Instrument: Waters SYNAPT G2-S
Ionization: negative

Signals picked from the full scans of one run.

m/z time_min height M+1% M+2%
209.154 6.39 1.4e2 - -
466.308 6.44 2.5e2 - -
293.140 6.44 2.2e2 - -
145.931 6.44 1.8e2 - -
153.973 6.44 1.7e2 - -
817.557 6.49 3.0e2 - -
357.161 6.49 2.3e2 - -
394.177 6.49 2.2e2 - -
398.232 6.49 2.0e2 - -
443.302 6.49 1.8e2 - -
293.213 6.49 1.8e2 - -
585.327 6.49 1.6e2 - -
291.079 6.49 1.5e2 - -
963.650 6.54 2.2e2 - -
328.185 6.54 2.2e2 - -
261.039 6.54 2.0e2 - -
211.134 6.54 2.0e2 - -
323.189 6.59 2.6e2 - -
325.143 6.59 1.5e2 - -
168.031 6.59 1.4e2 - -
224.129 6.59 1.4e2 - -
820.573 6.65 3.2e2 - -
230.986 6.65 2.6e2 - -
313.104 6.65 1.6e2 - -
217.111 6.65 1.5e2 - -
962.648 6.70 3.6e2 - -
241.145 6.70 2.9e2 - -
425.364 6.70 2.9e2 - -
152.978 6.70 2.9e2 - -
223.008 6.70 2.8e2 - -
181.010 6.70 2.7e2 - -
655.422 6.70 2.6e2 - -
256.237 6.70 2.1e2 - -
263.130 6.70 2.1e2 - -
223.119 6.70 2.0e2 - -
1017.697 6.70 1.8e2 - -
488.308 6.70 1.7e2 - -
195.139 6.75 2.9e2 - -
311.223 6.75 2.6e2 - -
461.159 6.75 2.6e2 - -
337.184 6.75 2.6e2 - -
309.207 6.75 2.2e2 - -
225.113 6.75 2.0e2 - -
730.440 6.75 2.0e2 - -
968.672 6.75 1.7e2 - -
544.316 6.82 3.8e2 - -
878.523 6.82 3.7e2 - -
1043.681 6.82 3.6e2 - -
295.228 6.82 3.4e2 - -
313.202 6.82 2.9e2 - -
395.262 6.82 2.5e2 - -
695.467 6.82 2.4e2 - -
943.648 6.82 2.3e2 - -
323.155 6.82 2.2e2 - -
281.175 6.82 2.2e2 - -
565.321 6.82 2.1e2 - -
185.082 6.82 1.9e2 - -
186.038 6.88 2.5e2 - -
193.088 6.88 2.1e2 - -
272.230 6.88 2.0e2 - -
285.134 6.88 2.0e2 - -
269.141 6.88 2.0e2 - -
278.142 6.88 1.8e2 - -
283.154 6.88 1.7e2 - -
499.365 6.88 1.6e2 - -
354.204 6.88 1.6e2 - -
431.187 6.93 2.4e2 - -
365.156 6.93 2.2e2 - -
171.983 6.93 1.9e2 - -
251.130 6.93 1.7e2 - -
384.161 6.98 2.4e2 - -
282.252 6.98 2.0e2 - -
152.035 6.98 1.8e2 - -
297.021 6.98 1.8e2 - -
1097.765 7.03 2.8e2 - -
129.017 7.03 2.7e2 - -
189.057 7.03 2.7e2 - -
337.238 7.03 2.6e2 - -
659.402 7.03 2.6e2 - -
505.351 7.03 2.3e2 - -
199.024 7.03 1.8e2 - -
215.092 7.03 1.8e2 - -
161.013 7.03 1.8e2 - -
571.348 7.03 1.8e2 - -
938.534 7.08 4.2e2 - -
799.549 7.08 4.1e2 - -
658.400 7.08 3.8e2 - -
671.466 7.08 3.3e2 69 -
497.334 7.08 3.3e2 - -
697.484 7.08 3.0e2 - -
395.263 7.08 2.7e2 - -
377.162 7.08 2.5e2 - -
154.062 7.08 2.5e2 - -
554.262 7.08 2.5e2 - -
489.303 7.08 2.3e2 - -
179.002 7.08 2.2e2 - -
168.030 7.08 2.0e2 - -
405.192 7.08 1.9e2 - -
251.165 7.08 1.6e2 - -
194.048 7.13 3.8e2 - -
211.098 7.13 3.1e2 - -
201.113 7.13 2.6e2 - -
439.380 7.13 2.4e2 - -
371.244 7.13 2.4e2 - -
220.147 7.13 2.2e2 - -
171.066 7.13 2.2e2 - -
295.156 7.13 2.1e2 - -
397.333 7.13 2.1e2 - -
492.358 7.13 2.1e2 - -
1003.688 7.13 1.8e2 - -
378.156 7.13 1.7e2 - -
344.136 7.18 3.1e2 - -
251.019 7.18 2.9e2 - -
299.186 7.18 2.2e2 - -
616.350 7.18 2.2e2 - -
381.159 7.18 2.1e2 - -
1044.683 7.18 1.9e2 - -
209.084 7.18 1.8e2 - -
306.076 7.18 1.7e2 - -
323.164 7.18 1.5e2 - -
878.593 7.23 3.8e2 - -
613.397 7.23 2.8e2 - -
277.181 7.23 2.0e2 - -
449.291 7.23 1.8e2 - -
175.960 7.31 3.8e2 - -
1031.579 7.31 2.6e2 - -
251.095 7.31 2.5e2 - -
287.186 7.31 2.4e2 - -
425.258 7.31 2.3e2 - -
533.384 7.31 2.2e2 - -
193.090 7.31 1.7e2 - -
381.245 7.36 4.2e2 - -
267.157 7.36 2.9e2 - -
333.207 7.36 2.4e2 - -
341.142 7.36 2.0e2 - -
237.079 7.36 1.7e2 - -
737.483 7.41 3.6e2 - -
505.335 7.41 3.0e2 - -
162.982 7.41 2.7e2 - -
331.121 7.41 2.3e2 - -
412.192 7.41 2.1e2 - -
323.153 7.41 1.8e2 - -
287.149 7.41 1.6e2 - -
335.224 7.46 4.1e2 - -
230.098 7.46 4.1e2 - -
313.166 7.46 3.8e2 - -
259.036 7.46 2.7e2 - -
180.991 7.46 2.6e2 - -
519.372 7.46 2.5e2 - -
315.254 7.46 2.4e2 - -
219.176 7.51 4.1e2 - -
212.979 7.51 3.4e2 - -
335.189 7.51 3.2e2 - -
275.089 7.51 2.8e2 - -
349.243 7.51 1.8e2 - -
338.125 7.51 1.5e2 - -
395.246 7.56 3.3e2 - -
322.213 7.56 3.0e2 - -
401.124 7.56 2.6e2 - -
640.451 7.56 2.4e2 - -
210.041 7.56 2.0e2 - -
263.131 7.56 1.9e2 - -
557.334 7.56 1.8e2 - -
197.993 7.56 1.8e2 - -
179.037 7.56 1.7e2 - -
441.202 7.56 1.6e2 - -
820.550 7.61 4.1e2 - -
880.546 7.61 3.8e2 - -
862.560 7.61 3.0e2 - -
565.324 7.61 2.5e2 - -
473.302 7.61 2.1e2 - -
410.164 7.61 2.0e2 - -
299.149 7.61 1.4e2 - -
854.516 7.66 4.0e2 - -
824.488 7.66 2.9e2 - -
155.952 7.66 2.5e2 - -
585.365 7.66 2.3e2 - -
870.485 7.66 2.3e2 - -
275.167 7.66 1.7e2 - -
129.018 7.66 1.7e2 - -
216.047 7.71 3.9e2 - -
101.934 7.71 3.0e2 - -
327.127 7.71 2.6e2 - -
100.926 7.71 2.3e2 - -
473.309 7.71 2.3e2 - -
287.186 7.71 2.1e2 - -
223.063 7.71 1.9e2 - -
267.144 7.79 4.1e2 - -
194.082 7.79 3.1e2 - -
382.183 7.79 2.2e2 - -
337.181 7.79 2.2e2 - -
397.370 7.79 1.9e2 - -
338.208 7.79 1.8e2 - -
185.082 7.79 1.8e2 - -
310.929 7.79 1.7e2 - -
210.078 7.79 1.4e2 - -
962.656 7.84 2.7e2 - -
408.187 7.84 2.4e2 - -
806.414 7.84 2.4e2 - -
292.947 7.84 2.2e2 - -
279.126 7.84 2.1e2 - -
367.215 7.84 2.0e2 - -
424.178 7.84 1.9e2 - -
208.987 7.84 1.8e2 - -
316.949 7.84 1.8e2 - -
178.978 7.84 1.8e2 - -
161.893 7.84 1.7e2 - -
209.083 7.84 1.6e2 - -
379.172 7.84 1.6e2 - -
510.314 7.84 1.3e2 - -
144.923 7.89 2.9e2 - -
258.054 7.89 2.8e2 - -
124.040 7.89 2.7e2 - -
453.395 7.89 2.4e2 - -
171.103 7.89 2.2e2 - -
384.161 7.89 2.1e2 - -
215.129 7.89 1.7e2 - -
327.266 7.89 1.4e2 - -
669.459 7.89 1.4e2 - -
281.106 7.89 1.4e2 - -
239.129 7.94 2.9e2 - -
395.255 7.94 2.6e2 - -
143.988 7.94 1.6e2 - -
323.166 7.99 2.3e2 - -
251.019 7.99 1.9e2 - -
833.515 7.99 1.8e2 - -
239.066 7.99 1.7e2 - -
181.052 7.99 1.7e2 - -
265.110 7.99 1.6e2 - -
236.909 7.99 1.5e2 - -
313.166 8.04 4.0e2 - -
126.905 8.04 3.5e2 - -
466.307 8.04 2.7e2 - -
229.144 8.04 2.1e2 - -
161.014 8.04 2.0e2 - -
217.111 8.04 1.8e2 - -
411.348 8.04 1.7e2 - -
215.165 8.04 1.7e2 - -
260.108 8.04 1.6e2 - -
223.029 8.04 1.4e2 - -
659.402 8.04 1.4e2 - -
767.536 8.09 3.5e2 - -
179.071 8.09 3.0e2 - -
169.087 8.09 2.1e2 - -
146.985 8.09 1.9e2 - -
255.063 8.14 2.6e2 - -
160.892 8.14 2.3e2 - -
230.987 8.14 2.3e2 - -
431.191 8.14 2.2e2 - -
639.484 8.14 1.9e2 - -
280.966 8.14 1.8e2 - -
297.169 8.14 1.4e2 - -
310.148 8.14 1.3e2 - -
249.808 8.19 3.2e2 - -
457.319 8.19 2.6e2 - -
385.192 8.19 2.4e2 - -
295.177 8.19 2.4e2 - -
225.149 8.19 2.3e2 - -
166.926 8.19 2.3e2 - -
114.936 8.19 2.1e2 - -
666.061 8.19 1.7e2 - -
118.924 8.27 3.5e2 - -
639.450 8.27 3.0e2 - -
353.142 8.27 2.2e2 - -
237.079 8.27 2.0e2 - -
156.895 8.27 1.7e2 - -
424.178 8.27 1.7e2 - -
338.122 8.27 1.7e2 - -
793.498 8.27 1.6e2 - -
350.127 8.27 1.6e2 - -
441.303 8.27 1.6e2 - -
238.072 8.27 1.5e2 - -
257.213 8.27 1.3e2 - -
296.046 8.27 1.3e2 - -
354.149 8.27 1.3e2 - -
283.191 8.32 3.3e2 - -
477.325 8.32 3.0e2 - -
151.040 8.32 2.4e2 - -
802.563 8.32 2.2e2 - -
397.333 8.32 1.8e2 - -
297.021 8.32 1.8e2 - -
152.035 8.32 1.6e2 - -
285.243 8.32 1.6e2 - -
655.423 8.32 1.6e2 - -
274.982 8.37 2.8e2 - -
394.176 8.37 2.3e2 - -
1175.771 8.37 2.2e2 - -
331.121 8.37 2.1e2 - -
336.229 8.37 2.0e2 - -
299.187 8.37 2.0e2 - -
313.104 8.37 1.9e2 - -
369.303 8.37 1.5e2 - -
180.990 8.42 2.9e2 - -
533.387 8.42 2.6e2 - -
653.501 8.42 2.4e2 - -
68.996 8.42 1.9e2 - -
196.062 8.42 1.8e2 - -
322.215 8.42 1.8e2 - -
505.355 8.42 1.7e2 - -
116.922 8.47 3.1e2 - -
348.954 8.47 2.8e2 - -
1175.782 8.47 2.6e2 - -
412.192 8.47 2.1e2 - -
499.364 8.47 2.1e2 - -
777.558 8.47 1.7e2 - -
367.286 8.47 1.3e2 - -
242.944 8.52 4.1e2 - -
275.089 8.52 2.0e2 - -
443.302 8.52 2.0e2 - -
128.929 8.52 1.9e2 - -
485.347 8.52 1.9e2 - -
213.113 8.52 1.7e2 - -
363.222 8.58 2.3e2 - -
429.152 8.58 1.9e2 - -
165.020 8.63 2.6e2 - -
327.257 8.63 2.5e2 - -
327.218 8.63 2.5e2 - -
951.676 8.63 2.0e2 - -
315.254 8.63 2.0e2 - -
405.193 8.63 1.8e2 - -
612.394 8.63 1.4e2 - -
267.061 8.81 3.3e2 - -
363.088 8.81 2.7e2 - -
274.989 8.81 2.1e2 - -
212.901 8.86 2.5e2 - -
431.033 8.86 2.3e2 - -
505.156 8.86 2.2e2 - -
135.921 8.86 2.1e2 - -
257.046 8.86 2.0e2 - -
1175.348 8.86 1.9e2 - -
153.917 8.86 1.9e2 - -
640.219 8.86 1.6e2 - -
792.204 8.91 3.9e2 39 -
485.172 8.91 2.1e2 - -
274.882 8.91 2.1e2 - -
391.108 8.91 2.0e2 - -
408.040 8.91 1.9e2 - -
557.132 8.91 1.7e2 - -
178.913 8.91 1.6e2 - -
398.086 8.91 1.6e2 - -
627.228 8.91 1.4e2 - -
441.140 8.96 2.8e2 - -
962.294 8.96 2.7e2 - -
475.002 8.96 2.5e2 - -
397.187 8.96 2.1e2 - -
1031.201 8.96 1.6e2 - -
565.118 8.96 1.6e2 - -
186.974 9.01 3.4e2 - -
136.813 9.01 3.4e2 - -
180.943 9.01 2.5e2 - -
665.819 9.01 2.3e2 - -
385.049 9.01 2.2e2 - -
367.081 9.01 2.1e2 - -
499.182 9.01 2.1e2 - -
252.991 9.01 1.5e2 - -
379.045 9.01 1.4e2 - -
290.034 9.01 1.4e2 - -
853.332 9.06 4.0e2 - -
180.048 9.06 3.5e2 - -
230.901 9.06 2.8e2 - -
293.033 9.06 2.4e2 - -
382.039 9.06 2.2e2 - -
310.816 9.06 1.9e2 - -
348.827 9.06 1.8e2 - -
295.048 9.06 1.7e2 - -
220.066 9.06 1.7e2 - -
336.106 9.06 1.7e2 - -
171.921 9.06 1.6e2 - -
469.114 9.06 1.6e2 - -
93.001 9.06 1.6e2 - -
428.995 9.11 2.8e2 - -
100.890 9.11 2.5e2 - -
295.069 9.11 1.9e2 - -
333.086 9.11 1.8e2 - -
792.280 9.11 1.8e2 - -
514.138 9.11 1.7e2 - -
134.846 9.11 1.6e2 - -
103.939 9.16 3.8e2 - -
599.283 9.16 3.4e2 - -
673.236 9.16 3.1e2 68 -
160.954 9.16 2.3e2 - -
381.051 9.16 1.9e2 - -
128.881 9.16 1.9e2 - -
250.927 9.16 1.9e2 - -
167.968 9.16 1.7e2 - -
355.121 9.16 1.5e2 - -
383.213 9.24 2.6e2 - -
249.025 9.24 2.6e2 - -
467.241 9.24 2.6e2 - -
1043.298 9.24 2.6e2 - -
554.060 9.24 2.4e2 - -
351.056 9.24 2.3e2 - -
257.118 9.24 2.3e2 - -
241.994 9.24 2.0e2 - -
282.149 9.24 1.8e2 - -
277.080 9.24 1.7e2 - -
874.301 9.29 4.1e2 - -
817.214 9.29 3.5e2 47 -
349.077 9.29 3.4e2 - -
313.088 9.29 3.3e2 - -
